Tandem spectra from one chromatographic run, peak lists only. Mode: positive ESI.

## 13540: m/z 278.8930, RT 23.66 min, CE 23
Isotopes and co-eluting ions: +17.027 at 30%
MZ: 64.9158, 237.9916, 172.2205, 218.1008, 139.0714, 134.0716
Relative intensity: 100, 94, 93, 91, 89, 82

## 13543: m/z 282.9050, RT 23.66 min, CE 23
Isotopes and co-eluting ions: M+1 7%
MZ: 202.0657, 84.5222, 256.9937, 50.0811, 134.7566, 63.6814, 93.5030, 68.3902
Relative intensity: 100, 76, 70, 65, 62, 59, 58, 57

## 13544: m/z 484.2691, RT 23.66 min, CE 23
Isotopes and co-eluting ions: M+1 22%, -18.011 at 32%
MZ: 484.2755, 343.3248, 318.8887, 305.1001, 129.0086, 319.3638, 140.8726, 168.8029
Relative intensity: 100, 47, 46, 46, 45, 44, 40, 40

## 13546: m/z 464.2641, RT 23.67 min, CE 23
MZ: 66.0680, 162.0287, 385.2210, 114.9039, 50.9793, 193.8521
Relative intensity: 100, 100, 90, 89, 83, 82

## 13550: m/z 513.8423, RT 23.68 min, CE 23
MZ: 157.8945, 483.7777, 64.0679, 77.0251
Relative intensity: 100, 94, 83, 75

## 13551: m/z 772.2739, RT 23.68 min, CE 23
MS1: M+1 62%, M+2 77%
MZ: 221.0843, 295.1042, 683.9398, 107.9667, 163.0881, 161.1506, 92.9156, 113.8836
Relative intensity: 100, 92, 69, 66, 65, 64, 59, 58

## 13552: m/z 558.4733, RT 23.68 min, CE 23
MZ: 383.7694, 99.8855, 326.7499, 355.8423, 96.1077
Relative intensity: 100, 91, 88, 87, 87

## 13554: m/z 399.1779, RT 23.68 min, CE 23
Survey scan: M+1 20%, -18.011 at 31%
MZ: 399.1779, 202.0656, 184.7988, 370.8847, 138.9861, 228.7767, 201.2024, 388.8452
Relative intensity: 100, 4, 3, 3, 2, 2, 2, 2

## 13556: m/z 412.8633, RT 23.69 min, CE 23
MZ: 202.0656, 325.7397, 117.0971, 319.8981, 169.0190
Relative intensity: 100, 64, 64, 59, 56

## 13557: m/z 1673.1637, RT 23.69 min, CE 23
MZ: 1464.8098, 430.1249, 463.8168, 721.7177, 609.8265, 1657.1486, 1419.2916, 843.0450, 159.5939, 339.5016, 173.4070, 824.4591
Relative intensity: 100, 90, 86, 86, 86, 84, 80, 77, 73, 73, 72, 70

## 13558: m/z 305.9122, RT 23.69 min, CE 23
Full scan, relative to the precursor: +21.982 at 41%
MZ: 95.4907, 192.8437, 105.7812, 107.1163, 109.5971, 240.6359, 89.4522, 87.5248, 95.7681, 303.9030, 51.8413
Relative intensity: 100, 98, 92, 92, 92, 92, 89, 89, 87, 87, 83

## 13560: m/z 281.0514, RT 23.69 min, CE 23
MZ: 281.0508, 51.8955, 159.9029, 212.7854
Relative intensity: 100, 72, 68, 65

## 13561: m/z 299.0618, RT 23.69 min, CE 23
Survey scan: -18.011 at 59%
MZ: 299.0602, 225.1279, 278.1458, 69.8792
Relative intensity: 100, 45, 42, 39

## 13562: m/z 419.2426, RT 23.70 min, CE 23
MZ: 350.8936, 385.2605, 315.0436, 269.2090, 143.1495, 136.0998, 123.0095
Relative intensity: 100, 62, 58, 51, 46, 44, 43

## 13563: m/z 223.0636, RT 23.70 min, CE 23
MZ: 223.0635, 202.0888, 202.0656, 208.8316, 194.1414, 202.0132, 99.1204, 155.1650
Relative intensity: 100, 34, 26, 20, 19, 18, 18, 18

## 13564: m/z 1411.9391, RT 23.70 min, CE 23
MZ: 733.7839, 1205.6079, 454.5528, 740.5212
Relative intensity: 100, 98, 86, 86

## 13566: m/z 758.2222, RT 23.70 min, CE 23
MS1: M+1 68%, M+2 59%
MZ: 299.0617, 429.0886, 503.1077, 355.0704, 281.0508, 415.0370, 359.0290, 239.0958, 221.0847, 149.0451, 225.0432, 299.0818, 758.2261, 369.1210, 202.0888, 80.9478, 341.0182, 592.5459, 440.3341, 711.2719, 554.3662, 295.1036, 489.9838, 185.9444, 91.0578, 516.5826, 153.8701
Relative intensity: 100, 55, 53, 41, 39, 32, 27, 21, 11, 10, 10, 8, 7, 7, 7, 6, 6, 5, 5, 5, 5, 5, 5, 5, 5, 4, 4

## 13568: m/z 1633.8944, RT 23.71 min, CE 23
MZ: 202.0888, 461.1680, 1369.3927, 243.2792, 290.6154, 181.1422, 185.4458, 313.3913
Relative intensity: 100, 79, 74, 61, 60, 57, 55, 54

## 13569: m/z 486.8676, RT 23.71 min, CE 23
MZ: 126.5172, 68.7849, 81.5106, 75.4105, 115.2297, 201.1407, 236.7462, 53.7702
Relative intensity: 100, 96, 90, 89, 88, 80, 78, 75

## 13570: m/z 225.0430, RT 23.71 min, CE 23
MZ: 225.0431, 63.0884, 89.0450, 94.0705
Relative intensity: 100, 34, 33, 30

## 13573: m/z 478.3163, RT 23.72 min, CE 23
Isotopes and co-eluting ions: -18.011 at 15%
MZ: 202.0655, 294.8218, 425.9785, 66.0736
Relative intensity: 100, 64, 61, 56

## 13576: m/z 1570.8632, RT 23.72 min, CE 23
MZ: 620.4245, 1557.9045, 183.1313, 727.1317, 356.4312, 564.1491, 200.7263, 260.2822
Relative intensity: 100, 94, 91, 88, 85, 81, 80, 73

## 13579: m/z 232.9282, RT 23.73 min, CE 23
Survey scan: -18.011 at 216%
MZ: 115.9841, 210.2438
Relative intensity: 100, 100

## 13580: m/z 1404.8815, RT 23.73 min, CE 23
MZ: 1110.0750, 530.5658, 402.3842, 509.1207, 233.1843, 379.0323, 229.8875
Relative intensity: 100, 83, 79, 77, 69, 67, 67

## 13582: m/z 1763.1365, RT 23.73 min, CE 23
MZ: 188.2510, 934.3682, 1502.9004, 1328.2941, 166.5610, 533.6889, 879.4527, 172.1027, 294.7819
Relative intensity: 100, 92, 88, 88, 86, 84, 80, 77, 76

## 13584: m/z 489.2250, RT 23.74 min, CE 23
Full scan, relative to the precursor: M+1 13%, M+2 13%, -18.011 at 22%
MZ: 489.2254, 75.9723, 63.2419, 114.6804, 154.1431, 74.5207, 59.7805, 89.6414
Relative intensity: 100, 9, 9, 8, 8, 8, 8, 8

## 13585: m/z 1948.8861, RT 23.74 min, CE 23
MZ: 202.0888, 1427.9395, 1335.2690, 705.9060, 1085.4711, 194.8677, 257.4870, 545.0170, 422.9625, 220.6075, 219.3981, 933.8499
Relative intensity: 100, 73, 71, 71, 67, 62, 62, 62, 61, 58, 58, 55

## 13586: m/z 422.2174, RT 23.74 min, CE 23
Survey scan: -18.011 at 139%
MZ: 202.0654, 297.9063, 213.1922, 121.8952, 132.9307
Relative intensity: 100, 67, 64, 60, 57

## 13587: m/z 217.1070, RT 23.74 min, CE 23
MZ: 217.1067, 155.0702, 63.8872
Relative intensity: 100, 46, 21

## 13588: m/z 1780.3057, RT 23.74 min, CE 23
MZ: 1304.8451, 291.3600, 1234.1815, 1478.1989, 623.4956, 393.9953, 922.3582, 447.1143, 348.5598
Relative intensity: 100, 86, 84, 81, 77, 72, 72, 69, 68

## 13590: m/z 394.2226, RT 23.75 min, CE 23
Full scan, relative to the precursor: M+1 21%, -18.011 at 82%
MZ: 221.9877, 115.8691, 130.9075, 346.0884, 269.8371
Relative intensity: 100, 96, 90, 89, 88

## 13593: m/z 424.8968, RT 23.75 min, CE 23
MZ: 302.3255, 234.1990, 351.3677, 147.8082, 70.9620
Relative intensity: 100, 93, 89, 89, 81

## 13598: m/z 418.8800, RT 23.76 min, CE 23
MZ: 350.8929, 115.8955, 149.6641, 80.7672, 313.2455, 190.6558, 252.6205, 104.4484, 159.5349, 53.1016, 191.2786, 73.6084, 158.5209
Relative intensity: 100, 69, 69, 66, 65, 64, 62, 61, 61, 60, 60, 58, 56

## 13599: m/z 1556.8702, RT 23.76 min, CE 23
MZ: 150.6342, 1247.0334, 886.3948, 357.0829, 275.7775, 181.8378
Relative intensity: 100, 100, 98, 97, 91, 89

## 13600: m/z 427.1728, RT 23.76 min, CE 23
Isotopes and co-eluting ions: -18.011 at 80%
MZ: 427.1734, 192.9561, 223.9369, 377.2312, 329.3430, 114.1511, 99.8730
Relative intensity: 100, 18, 17, 16, 15, 15, 14

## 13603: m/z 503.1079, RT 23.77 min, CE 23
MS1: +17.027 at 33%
MZ: 415.0366, 299.0623, 281.0515, 149.0454, 430.1500, 103.0325, 76.8984, 66.8973, 325.2412, 414.9334, 87.0777
Relative intensity: 100, 80, 32, 31, 28, 26, 25, 25, 24, 24, 23

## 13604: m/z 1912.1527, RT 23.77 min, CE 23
MZ: 184.4507, 1805.7963, 1894.9535, 289.3339, 322.6497, 153.4147, 758.4518, 215.2772, 400.2537, 179.6855, 715.1664, 358.1625, 203.5644, 229.9314, 222.7830, 199.0941, 225.1270
Relative intensity: 100, 98, 97, 91, 88, 88, 88, 87, 83, 81, 78, 77, 75, 75, 72, 68, 67

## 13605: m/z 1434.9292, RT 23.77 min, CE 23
MZ: 897.1363, 588.6917, 248.7233, 453.8226, 1110.9468, 318.3118, 302.9380
Relative intensity: 100, 96, 89, 89, 88, 86, 83

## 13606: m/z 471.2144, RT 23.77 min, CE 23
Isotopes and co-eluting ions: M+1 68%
MZ: 471.2147, 405.9398, 349.3863, 465.2411, 427.0883, 63.9706, 153.1676
Relative intensity: 100, 33, 30, 29, 29, 28, 28

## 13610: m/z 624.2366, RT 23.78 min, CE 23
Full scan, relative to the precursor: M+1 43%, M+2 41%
MZ: 369.1231, 126.4833, 66.7943, 142.7785, 478.7826, 209.1781, 107.5717
Relative intensity: 100, 99, 86, 86, 86, 83, 80

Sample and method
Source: Homo sapiens
Instrument: Thermo Orbitrap Exploris 240
Sample: time: 24 hours post infection; strain: HFF-hTERT fibroblasts; material: cultured fibroblast cells; treatment: mock infection; chromatography: Reversed phase; Phenomenex Kinetex C18 (100 x 2.1mm,2.6um)
Dataset: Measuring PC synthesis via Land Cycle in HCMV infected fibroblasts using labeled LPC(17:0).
